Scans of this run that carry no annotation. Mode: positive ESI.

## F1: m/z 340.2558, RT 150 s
strong (>30%): 209.1640 322.2495 340.2595
medium (5-30%): 96.0801 114.0899 205.0934 226.1910 227.1790 228.1756 303.1507 323.2524
weak (<5%): 99.0420 113.1106 114.9787 151.0719 160.0823 163.0751 167.0332 173.0488 173.9165 179.1161 187.0995 199.0926 203.1428 210.1660 226.1085 227.1202 259.9750 277.0952 282.1739 283.1543 298.0610 324.2018 332.1263 334.0951 338.1415

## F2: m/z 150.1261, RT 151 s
strong (>30%): 150.1272
medium (5-30%): 132.0027 135.1038
weak (<5%): 91.0515 107.0863 110.0037 110.0204 115.0599 115.9583 117.0087 122.0149 128.0238 131.0354 134.9787 141.0198 147.1303

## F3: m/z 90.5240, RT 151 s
strong (>30%): 77.9983 79.0161 87.0049 88.0028 88.0238

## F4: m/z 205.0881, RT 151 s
strong (>30%): 141.0882 205.0916
medium (5-30%): 91.0534 95.0838 105.0672 110.0684 115.8662 117.0410 122.0347 123.0835 123.1122 139.9818 143.0097 150.0659 159.0986 161.0937 161.1316 163.9430 165.0432 166.0111 169.0896 170.0667 172.0580 173.0541 173.1117 174.0653 175.0812 181.0540 182.0032 183.0742 184.0927 184.1143 187.0982 203.0578

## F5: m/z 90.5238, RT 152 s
strong (>30%): 79.0161 88.0223 90.5259
medium (5-30%): 81.5193 88.5245
weak (<5%): 87.9132

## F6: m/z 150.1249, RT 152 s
strong (>30%): 150.1270
medium (5-30%): 119.1020 132.0022
weak (<5%): 91.0611 91.9902 97.9872 117.0367 128.0172 130.0463 130.9671 133.0595 134.0946 135.1040 142.1661 147.0266 147.0603

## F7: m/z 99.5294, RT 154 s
strong (>30%): 88.0195 89.0251 90.5253 91.5269 99.5298

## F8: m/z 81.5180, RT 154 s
strong (>30%): 79.0154 79.3168 79.3859 79.5168 79.5811 79.6077 79.6273 79.8352

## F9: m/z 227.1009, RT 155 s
strong (>30%): 227.1024
medium (5-30%): 161.0625 181.0762 183.0795 205.0890
weak (<5%): 93.0668 95.0793 101.9428 109.1015 111.1168 112.9855 114.0904 131.0861 133.0638 136.9348 139.9910 145.0229 145.9279 145.9736 152.0543 153.0868 156.0785 167.1090 168.0686 170.0249 173.1350 181.0349 181.1180 181.1367 182.0889 184.9901 186.0515 189.0408 195.0774 205.0334 206.0891

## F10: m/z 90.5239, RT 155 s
strong (>30%): 79.0158 87.9989 88.0244
medium (5-30%): 79.5970 88.5243

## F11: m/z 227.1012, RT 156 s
strong (>30%): 227.1033
medium (5-30%): 108.0729 109.0600 110.0619 112.0714 127.1102 135.0826 145.1021 145.9520 153.0894 156.0686 161.0611 163.0445 163.1462 165.0878 167.1720 168.0790 168.1358 174.0004 181.0591 183.0720 184.9496 184.9878 190.1581 192.1393 196.0656 196.0879 197.0729 205.0953 206.0949 207.0303 209.9298 213.1022 215.0678 217.0718 224.0799

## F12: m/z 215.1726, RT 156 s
strong (>30%): 114.0900 154.1217 215.1749
medium (5-30%): 85.0444 87.0456 100.0328 101.0346 111.0791 113.1078 115.1046 125.0976 126.1269 131.1174 133.0576 137.0940 149.0969 155.1051 156.9899 166.1109 168.0971 172.1308 173.1333 176.0515 180.1123 185.0389 192.0924 195.0525 196.1269 197.1197 198.1481 199.1065 203.0491 204.1140 205.0881 207.0655 209.0541

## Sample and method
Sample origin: Homo sapiens
Mass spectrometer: maXis
Material: hand skin swab
Method: maXis Impact, ESI positive
Extract: ethanol-water (1:1)
Time: 4 months after first collection (Time2)
Study: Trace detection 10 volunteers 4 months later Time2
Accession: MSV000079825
